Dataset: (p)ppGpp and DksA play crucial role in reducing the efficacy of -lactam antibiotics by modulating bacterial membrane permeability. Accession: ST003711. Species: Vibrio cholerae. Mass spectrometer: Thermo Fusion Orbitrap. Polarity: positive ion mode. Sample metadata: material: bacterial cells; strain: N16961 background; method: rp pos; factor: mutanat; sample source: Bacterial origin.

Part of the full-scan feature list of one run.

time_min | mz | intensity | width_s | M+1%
2.70 | 125.0026 | 8.7e3 | 104 | -
2.70 | 118.0500 | 4.9e3 | 18 | -
2.70 | 100.0394 | 4.7e3 | 62 | -
2.70 | 161.1326 | 3.4e3 | 9 | -
2.70 | 520.1396 | 2.8e3 | 11 | -
2.73 | 428.3818 | 4.4e3 | 32 | -
2.73 | 282.2792 | 4.1e3 | 90 | -
2.73 | 105.9349 | 3.6e3 | 42 | -
2.73 | 189.1638 | 3.5e3 | 35 | -
2.73 | 617.1966 | 3.0e3 | 14 | -
2.76 | 257.2475 | 2.5e4 | 175 | -
2.76 | 172.0403 | 1.9e4 | 9 | -
2.76 | 375.0952 | 1.5e4 | 209 | -
2.76 | 86.9929 | 1.3e4 | 76 | -
2.76 | 239.0950 | 7.6e3 | 177 | -
2.76 | 193.1220 | 7.3e3 | 18 | -
2.76 | 97.0077 | 5.7e3 | 62 | -
2.76 | 431.0682 | 5.6e3 | 50 | -
2.76 | 362.0863 | 3.8e3 | 16 | -
2.76 | 257.2111 | 3.2e3 | 16 | -
2.76 | 164.9845 | 3.1e3 | 11 | -
2.76 | 242.2197 | 2.9e3 | 12 | -
2.79 | 224.0633 | 3.3e4 | 195 | -
2.79 | 185.1649 | 3.1e4 | 14 | -
2.79 | 105.0034 | 2.4e4 | 138 | -
2.79 | 299.0793 | 1.7e4 | 193 | -
2.79 | 213.2325 | 1.4e4 | 21 | -
2.79 | 274.1762 | 1.3e4 | 16 | -
2.79 | 134.9869 | 1.3e4 | 119 | -
2.79 | 336.5932 | 1.2e4 | 27 | -
2.79 | 369.3517 | 6.4e3 | 191 | -
2.79 | 253.2527 | 5.6e3 | 156 | -
2.79 | 237.1847 | 5.1e3 | 23 | -
2.79 | 176.9845 | 5.0e3 | 41 | -
2.79 | 431.0859 | 4.1e3 | 11 | -
2.79 | 112.0758 | 3.8e3 | 34 | -
2.79 | 252.1887 | 3.3e3 | 25 | -
2.82 | 130.9652 | 1.6e4 | 32 | -
2.82 | 115.0389 | 6.1e3 | 35 | -
2.82 | 234.9517 | 5.6e3 | 51 | -
2.82 | 129.0545 | 5.2e3 | 16 | -
2.82 | 117.0547 | 5.0e3 | 64 | -
2.82 | 245.9489 | 4.8e3 | 12 | -
2.82 | 203.1431 | 4.1e3 | 23 | -
2.85 | 119.0856 | 1.3e4 | 191 | -
2.85 | 183.1015 | 8.6e3 | 14 | -
2.85 | 299.1003 | 7.4e3 | 9 | -
2.85 | 203.1795 | 7.2e3 | 32 | -
2.85 | 203.1642 | 4.4e3 | 41 | -
2.88 | 176.0376 | 1.7e4 | 12 | -
2.88 | 179.1066 | 5.7e3 | 39 | -
2.88 | 174.1278 | 5.4e3 | 179 | -
2.88 | 241.2526 | 4.9e3 | 76 | -
2.91 | 406.3529 | 1.3e4 | 7 | -
2.91 | 154.0839 | 1.2e4 | 7 | -
2.91 | 392.3373 | 8.7e3 | 7 | -
2.91 | 112.0839 | 4.7e3 | 16 | -
2.91 | 139.1392 | 4.4e3 | 16 | -
2.91 | 146.9740 | 4.0e3 | 9 | -
2.91 | 158.0029 | 3.5e3 | 16 | -
2.91 | 80.9480 | 3.3e3 | 18 | -
2.91 | 88.9527 | 3.0e3 | 12 | -
2.94 | 281.0745 | 2.0e4 | 14 | -
2.94 | 418.3166 | 7.0e3 | 7 | -
2.94 | 233.1496 | 5.4e3 | 9 | -
2.94 | 280.0968 | 4.2e3 | 18 | -
2.94 | 241.1798 | 4.1e3 | 21 | -
2.94 | 362.9854 | 4.0e3 | 23 | -
2.94 | 106.0042 | 3.3e3 | 9 | -
2.97 | 221.1900 | 1.3e4 | 477 | -
2.97 | 142.1672 | 4.5e3 | 126 | -
2.97 | 193.1208 | 4.0e3 | 35 | -
2.97 | 173.0798 | 3.9e3 | 28 | -
2.97 | 260.1605 | 3.6e3 | 7 | -
2.97 | 206.1984 | 3.4e3 | 18 | -
3.00 | 97.1013 | 1.9e4 | 225 | -
3.00 | 132.9983 | 9.2e3 | 131 | -
3.00 | 225.0429 | 7.2e3 | 154 | -
3.00 | 100.0839 | 6.9e3 | 211 | -
3.00 | 306.2429 | 4.0e3 | 18 | -
3.03 | 212.0778 | 9.8e3 | 11 | -
3.03 | 430.0886 | 6.1e3 | 136 | -
3.03 | 464.1308 | 5.2e3 | 58 | -
3.03 | 225.1487 | 4.3e3 | 51 | -
3.03 | 206.0668 | 4.2e3 | 25 | -
3.03 | 285.2425 | 4.1e3 | 27 | -
3.03 | 250.1883 | 3.3e3 | 21 | -
3.06 | 120.9809 | 2.1e4 | 60 | -
3.06 | 211.2057 | 6.5e3 | 120 | -
3.06 | 672.1793 | 5.9e3 | 27 | -
3.06 | 291.1187 | 5.8e3 | 11 | -
3.06 | 667.0784 | 4.7e3 | 19 | -
3.06 | 177.0070 | 3.0e3 | 16 | -
3.08 | 165.0910 | 3.8e4 | 9 | -
3.08 | 308.0812 | 3.6e4 | 21 | 26
3.08 | 205.1951 | 2.0e4 | 276 | -
3.08 | 166.0724 | 1.1e4 | 9 | -
3.08 | 129.0546 | 6.8e3 | 30 | -
3.08 | 711.1270 | 5.2e3 | 18 | -
3.08 | 179.1063 | 4.3e3 | 9 | -
3.08 | 272.2665 | 4.2e3 | 34 | -
3.08 | 118.0945 | 4.0e3 | 23 | -
3.08 | 617.1961 | 3.5e3 | 16 | -
3.11 | 635.1416 | 2.5e4 | 23 | 31
3.11 | 326.0568 | 9.8e3 | 12 | -
3.11 | 657.1234 | 8.9e3 | 11 | -
3.11 | 270.0585 | 7.1e3 | 11 | -
3.11 | 319.0623 | 6.2e3 | 19 | -
3.11 | 194.1621 | 5.8e3 | 62 | -
3.11 | 442.3011 | 4.8e3 | 21 | -
3.11 | 241.2048 | 4.3e3 | 30 | -
3.11 | 334.0430 | 3.9e3 | 12 | -
3.11 | 229.1799 | 3.7e3 | 25 | -
3.11 | 201.1121 | 3.3e3 | 12 | -
3.14 | 248.0765 | 1.6e4 | 11 | -
3.14 | 651.1064 | 1.0e4 | 19 | -
3.14 | 637.1176 | 7.5e3 | 21 | -
3.14 | 243.2319 | 5.3e3 | 131 | -
3.14 | 679.1055 | 4.6e3 | 19 | -
3.14 | 405.0096 | 3.6e3 | 34 | -
3.14 | 197.1167 | 3.5e3 | 16 | -
3.14 | 91.0543 | 3.4e3 | 12 | -
3.14 | 90.0632 | 3.3e3 | 12 | -
3.17 | 220.0638 | 1.7e4 | 9 | -
3.17 | 156.1383 | 1.1e4 | 11 | -
3.17 | 227.9383 | 1.1e4 | 92 | -
3.17 | 128.1071 | 4.3e3 | 60 | -
3.17 | 136.0757 | 4.0e3 | 21 | -
3.17 | 362.1388 | 3.9e3 | 19 | -
3.20 | 129.1275 | 3.0e4 | 511 | -
3.20 | 257.2112 | 4.4e3 | 14 | -
3.20 | 158.1257 | 4.3e3 | 16 | -
3.20 | 153.0546 | 3.9e3 | 32 | -
3.23 | 111.0234 | 1.9e4 | 186 | -
3.23 | 141.0910 | 1.3e4 | 35 | -
3.23 | 248.9674 | 8.7e3 | 44 | -
3.23 | 218.2196 | 5.6e3 | 119 | -
3.23 | 215.2006 | 5.3e3 | 156 | -
3.23 | 211.1329 | 4.8e3 | 23 | -
3.23 | 113.0234 | 4.4e3 | 67 | -
3.23 | 104.0788 | 3.7e3 | 30 | -
3.23 | 131.0339 | 3.4e3 | 16 | -
3.26 | 167.1067 | 1.3e4 | 175 | -
3.26 | 166.9863 | 5.4e3 | 71 | -
3.26 | 237.1835 | 5.2e3 | 35 | -
3.26 | 155.0703 | 5.1e3 | 69 | -
3.26 | 278.2327 | 4.6e3 | 21 | -
3.26 | 428.3818 | 4.4e3 | 32 | -
3.26 | 161.1173 | 3.9e3 | 46 | -
3.26 | 255.1956 | 3.8e3 | 28 | -
3.26 | 116.0166 | 2.7e3 | 14 | -
3.29 | 130.9652 | 1.7e4 | 19 | -
3.29 | 127.0503 | 9.4e3 | 11 | -
3.29 | 193.0287 | 4.9e3 | 138 | -
3.29 | 103.0391 | 4.8e3 | 104 | -
3.29 | 205.1223 | 4.6e3 | 55 | -
3.29 | 163.0754 | 3.7e3 | 30 | -
3.29 | 226.1590 | 3.4e3 | 25 | -
3.32 | 271.2632 | 1.8e4 | 181 | -
3.32 | 299.2581 | 1.2e4 | 294 | -
3.32 | 165.1387 | 5.8e3 | 80 | -
3.32 | 431.0681 | 5.2e3 | 53 | -
3.32 | 119.0704 | 5.0e3 | 37 | -
3.32 | 142.0863 | 4.1e3 | 28 | -
3.32 | 100.0394 | 3.9e3 | 57 | -
3.32 | 179.1064 | 3.7e3 | 12 | -
3.35 | 215.1390 | 3.5e4 | 9 | -
3.35 | 193.1218 | 5.8e3 | 41 | -
3.35 | 203.1431 | 5.0e3 | 27 | -
3.35 | 293.2881 | 3.9e3 | 37 | -
3.35 | 267.2320 | 3.9e3 | 19 | -
3.35 | 150.0060 | 3.3e3 | 16 | -
3.38 | 99.1170 | 1.6e4 | 273 | -
3.38 | 237.1843 | 5.2e3 | 51 | -
3.38 | 383.1678 | 4.8e3 | 27 | -
3.38 | 304.1504 | 4.7e3 | 7 | -
3.38 | 392.2879 | 4.6e3 | 18 | -
3.38 | 236.2091 | 4.2e3 | 28 | -
3.38 | 191.1795 | 4.1e3 | 58 | -
3.38 | 266.9781 | 3.7e3 | 16 | -
3.38 | 322.9928 | 3.4e3 | 27 | -
3.38 | 243.1955 | 3.4e3 | 11 | -
3.41 | 172.9770 | 7.4e3 | 207 | -
3.41 | 159.0652 | 5.2e3 | 87 | -
3.41 | 594.1581 | 5.2e3 | 60 | -
3.41 | 201.1121 | 4.8e3 | 14 | -
3.41 | 321.3194 | 4.6e3 | 83 | -
3.41 | 177.1274 | 4.1e3 | 23 | -
3.41 | 112.0839 | 3.1e3 | 44 | -
3.44 | 148.9758 | 3.2e4 | 12 | -
3.44 | 228.1707 | 1.2e4 | 9 | -
3.44 | 259.0925 | 1.1e4 | 9 | -
3.44 | 464.1434 | 1.0e4 | 301 | -
3.44 | 374.1029 | 8.3e3 | 18 | -
3.44 | 159.1129 | 4.8e3 | 44 | -
3.44 | 236.1727 | 3.9e3 | 16 | -
3.44 | 197.1172 | 3.8e3 | 11 | -
3.47 | 130.9653 | 1.6e4 | 129 | -
3.47 | 199.2057 | 1.5e4 | 97 | -
3.47 | 149.1325 | 7.2e3 | 197 | -
3.47 | 171.1016 | 6.6e3 | 92 | -
3.47 | 177.9923 | 5.8e3 | 197 | -
3.47 | 187.0965 | 4.6e3 | 71 | -
3.47 | 217.1588 | 4.4e3 | 32 | -
3.47 | 88.9527 | 4.3e3 | 12 | -
3.47 | 250.2013 | 3.9e3 | 16 | -
3.47 | 251.2369 | 3.9e3 | 37 | -
3.47 | 431.0859 | 3.9e3 | 27 | -
3.47 | 329.0052 | 3.6e3 | 16 | -
3.50 | 197.1900 | 8.8e3 | 218 | -
3.50 | 306.0810 | 6.8e3 | 7 | -
3.50 | 346.1610 | 6.2e3 | 11 | -
3.50 | 173.0808 | 4.1e3 | 21 | -
3.50 | 143.9591 | 3.8e3 | 64 | -
3.53 | 139.0182 | 1.6e4 | 378 | -
3.53 | 334.1609 | 1.1e4 | 7 | -
3.53 | 139.1482 | 1.0e4 | 316 | -
3.53 | 115.0390 | 6.9e3 | 23 | -
3.53 | 282.2793 | 5.4e3 | 51 | -
3.53 | 129.0659 | 4.8e3 | 48 | -
3.53 | 137.0296 | 4.7e3 | 19 | -
3.53 | 245.9490 | 4.5e3 | 21 | -
3.53 | 179.1065 | 4.3e3 | 12 | -
3.53 | 113.0190 | 3.7e3 | 35 | -
3.53 | 175.1116 | 3.5e3 | 30 | -
3.53 | 158.1257 | 3.3e3 | 23 | -
3.56 | 183.1744 | 1.4e4 | 415 | -
3.56 | 223.1604 | 6.8e3 | 37 | -
3.56 | 226.1590 | 5.7e3 | 44 | -
3.56 | 143.9969 | 5.4e3 | 58 | -
3.56 | 176.9845 | 4.9e3 | 30 | -
3.56 | 659.1476 | 4.6e3 | 9 | -
3.56 | 131.9505 | 4.4e3 | 44 | -
3.56 | 207.2108 | 4.2e3 | 44 | -
3.56 | 206.0668 | 4.1e3 | 19 | -
3.56 | 112.0758 | 3.6e3 | 25 | -
3.56 | 179.1795 | 3.1e3 | 30 | -
3.59 | 141.0910 | 1.2e4 | 23 | -
3.59 | 99.0442 | 1.0e4 | 282 | -
3.59 | 177.1638 | 1.0e4 | 355 | -
3.59 | 129.0542 | 5.8e3 | 12 | -
3.59 | 102.1279 | 4.7e3 | 14 | -
3.59 | 520.1394 | 4.6e3 | 55 | -
3.59 | 142.1308 | 4.0e3 | 14 | -
3.62 | 680.1102 | 1.2e4 | 28 | -
3.62 | 455.4073 | 7.1e3 | 108 | -
3.62 | 691.1024 | 6.2e3 | 30 | -
3.62 | 375.1014 | 5.8e3 | 21 | -
3.62 | 80.9480 | 5.3e3 | 37 | -
3.62 | 241.1799 | 5.0e3 | 34 | -
3.62 | 93.0128 | 4.6e3 | 97 | -
3.62 | 84.0809 | 3.7e3 | 23 | -
3.62 | 270.2509 | 3.7e3 | 19 | -
3.62 | 297.2789 | 3.3e3 | 9 | -
3.62 | 205.1588 | 3.0e3 | 21 | -
3.65 | 286.6468 | 1.0e4 | 11 | -
3.65 | 223.1693 | 6.5e3 | 202 | -
3.65 | 373.0808 | 4.6e3 | 32 | -
3.65 | 166.9857 | 4.4e3 | 25 | -
3.65 | 243.1955 | 3.6e3 | 25 | -
3.65 | 122.0894 | 3.5e3 | 12 | -
3.65 | 164.1362 | 3.2e3 | 18 | -
3.68 | 148.9758 | 3.0e4 | 130 | -
3.68 | 162.9914 | 1.7e4 | 25 | -
3.68 | 279.0646 | 1.1e4 | 7 | -
3.68 | 183.1015 | 9.1e3 | 32 | -
3.68 | 277.2650 | 9.0e3 | 32 | -
3.68 | 151.0965 | 6.8e3 | 64 | -
3.68 | 159.0652 | 4.5e3 | 11 | -
3.68 | 241.2050 | 4.4e3 | 28 | -
3.68 | 289.2375 | 4.3e3 | 66 | -
3.68 | 81.0449 | 4.1e3 | 16 | -
3.68 | 179.1064 | 3.5e3 | 16 | -
3.68 | 160.0969 | 3.4e3 | 11 | -
3.70 | 185.1536 | 2.1e4 | 560 | -
3.70 | 380.1123 | 2.1e4 | 12 | -
3.70 | 466.1127 | 6.4e3 | 11 | -
3.70 | 203.1067 | 4.4e3 | 69 | -
3.70 | 139.1393 | 4.2e3 | 28 | -
3.70 | 428.3819 | 4.2e3 | 12 | -
3.70 | 72.0890 | 3.6e3 | 14 | -
3.70 | 206.1985 | 3.5e3 | 11 | -
3.70 | 617.1983 | 3.1e3 | 23 | -
3.73 | 234.0972 | 2.7e4 | 25 | -
3.73 | 111.0442 | 8.4e3 | 175 | -
3.73 | 346.0548 | 8.2e3 | 37 | -
3.73 | 235.2462 | 7.6e3 | 149 | -
3.73 | 702.0921 | 6.5e3 | 21 | -
3.73 | 116.1071 | 5.3e3 | 112 | -
3.73 | 178.9638 | 4.7e3 | 64 | -
3.73 | 253.1799 | 4.3e3 | 14 | -
3.73 | 220.1777 | 3.5e3 | 14 | -
3.73 | 383.1679 | 3.4e3 | 16 | -
3.76 | 165.0910 | 3.1e4 | 11 | -
3.76 | 136.0618 | 2.0e4 | 14 | -
3.76 | 129.0547 | 1.5e4 | 9 | -
3.76 | 163.0605 | 9.0e3 | 225 | -
3.76 | 199.1329 | 5.2e3 | 128 | -
3.76 | 241.9540 | 4.3e3 | 23 | -
3.76 | 255.1954 | 3.7e3 | 18 | -
3.79 | 302.1720 | 5.6e3 | 39 | -
3.79 | 256.0792 | 4.8e3 | 25 | -
3.79 | 251.2007 | 3.4e3 | 12 | -
3.82 | 526.6410 | 2.9e4 | 14 | 43
3.82 | 297.2287 | 1.7e4 | 7 | -
3.82 | 108.0809 | 7.3e3 | 246 | -
3.82 | 139.0503 | 5.0e3 | 43 | -
3.82 | 81.0530 | 3.4e3 | 18 | -
3.82 | 163.0391 | 3.1e3 | 12 | -
3.85 | 313.2140 | 4.9e3 | 120 | -
3.88 | 131.0703 | 7.9e3 | 12 | -
3.88 | 118.0500 | 6.3e3 | 147 | -
3.88 | 237.1852 | 3.7e3 | 9 | -
3.88 | 537.6324 | 3.6e3 | 7 | -
3.91 | 285.0962 | 3.8e4 | 7 | -
3.91 | 595.1709 | 8.2e3 | 9 | -
3.91 | 292.2201 | 4.1e3 | 27 | -
3.94 | 322.0548 | 3.0e4 | 7 | -
3.94 | 469.0988 | 5.1e3 | 87 | -
3.94 | 256.1601 | 3.9e3 | 23 | -
3.97 | 476.1876 | 1.8e4 | 14 | -
3.97 | 189.1233 | 1.6e4 | 5 | -
3.97 | 918.1372 | 5.6e3 | 11 | -
4.00 | 199.1805 | 2.3e4 | 9 | -
4.00 | 924.1541 | 1.8e4 | 14 | 34
4.00 | 76.0395 | 6.4e3 | 225 | -
4.00 | 285.2426 | 4.7e3 | 9 | -
4.00 | 119.0704 | 4.2e3 | 9 | -
4.00 | 158.1257 | 3.6e3 | 12 | -
4.03 | 605.6759 | 2.5e4 | 9 | 46
4.03 | 577.6142 | 7.3e3 | 7 | -
4.03 | 459.5721 | 6.3e3 | 19 | -
4.03 | 172.1413 | 5.4e3 | 83 | -
4.03 | 205.1223 | 5.0e3 | 25 | -
4.06 | 391.1094 | 3.3e4 | 7 | -
4.06 | 316.1867 | 2.6e4 | 5 | -
4.06 | 405.1249 | 1.2e4 | 11 | -
4.06 | 616.6666 | 9.2e3 | 9 | -
4.06 | 276.1190 | 8.9e3 | 14 | -
4.06 | 214.0897 | 6.3e3 | 209 | -
4.06 | 278.2327 | 3.5e3 | 12 | -
4.09 | 268.1041 | 2.7e4 | 7 | -
4.09 | 334.1609 | 2.4e4 | 5 | -
4.09 | 469.1062 | 2.2e4 | 7 | -
4.09 | 173.0785 | 1.2e4 | 9 | -
4.09 | 361.1719 | 1.1e4 | 11 | -
4.09 | 449.1215 | 5.8e3 | 50 | -
4.09 | 359.2107 | 4.1e3 | 32 | -
4.09 | 117.0547 | 3.2e3 | 12 | -
4.09 | 207.2108 | 3.1e3 | 12 | -
4.12 | 480.1287 | 1.1e4 | 16 | -
4.12 | 468.1019 | 1.1e4 | 14 | -
4.12 | 72.0809 | 6.7e3 | 60 | -
4.12 | 286.1763 | 5.8e3 | 12 | -
4.12 | 241.1799 | 4.7e3 | 12 | -
4.12 | 155.0703 | 4.5e3 | 25 | -
4.12 | 198.0373 | 4.2e3 | 14 | -
4.12 | 177.0071 | 3.3e3 | 19 | -
4.12 | 128.1152 | 2.9e3 | 9 | -
4.15 | 195.1232 | 2.2e4 | 7 | -
4.15 | 147.0139 | 8.4e3 | 119 | -
4.15 | 201.1121 | 5.7e3 | 19 | -
4.15 | 210.1125 | 5.3e3 | 25 | -
4.15 | 179.1066 | 5.0e3 | 11 | -
4.15 | 123.0442 | 4.1e3 | 18 | -
4.18 | 488.6495 | 1.9e4 | 7 | -
4.18 | 246.2064 | 1.4e4 | 12 | -
4.18 | 120.9808 | 1.3e4 | 12 | -
4.18 | 222.1125 | 7.5e3 | 21 | -
4.18 | 118.0945 | 4.4e3 | 18 | -
4.18 | 142.1672 | 4.2e3 | 18 | -
4.18 | 211.1329 | 4.0e3 | 41 | -
4.21 | 514.6309 | 3.0e4 | 5 | -
4.21 | 331.1978 | 1.9e4 | 7 | -
4.21 | 486.0635 | 9.3e3 | 9 | -
4.21 | 183.1014 | 7.0e3 | 11 | -
4.21 | 115.0390 | 6.6e3 | 64 | -
4.21 | 193.0287 | 5.8e3 | 12 | -
4.21 | 137.0598 | 5.4e3 | 7 | -
4.21 | 253.2526 | 5.0e3 | 16 | -
4.24 | 267.1956 | 5.5e3 | 28 | -
4.24 | 238.0790 | 5.2e3 | 92 | -
4.24 | 166.9857 | 4.1e3 | 11 | -
4.27 | 590.6705 | 2.9e4 | 9 | 63
4.27 | 375.2240 | 1.6e4 | 11 | -
4.27 | 601.6614 | 1.4e4 | 11 | -
4.27 | 227.0639 | 1.1e4 | 25 | -
4.27 | 444.0672 | 9.3e3 | 16 | -
4.27 | 356.1201 | 6.1e3 | 27 | -
4.27 | 159.0652 | 5.9e3 | 25 | -
4.27 | 203.1067 | 4.5e3 | 28 | -
4.27 | 173.1536 | 4.0e3 | 16 | -
4.30 | 244.1115 | 3.7e4 | 7 | -
4.30 | 345.2134 | 2.2e4 | 7 | -
4.30 | 205.0819 | 7.5e3 | 25 | -
4.30 | 193.1223 | 4.3e3 | 60 | -
4.30 | 241.9541 | 3.9e3 | 14 | -
4.32 | 208.1333 | 1.2e4 | 21 | -
4.32 | 225.1962 | 5.1e3 | 66 | -
4.32 | 375.1876 | 4.7e3 | 11 | -
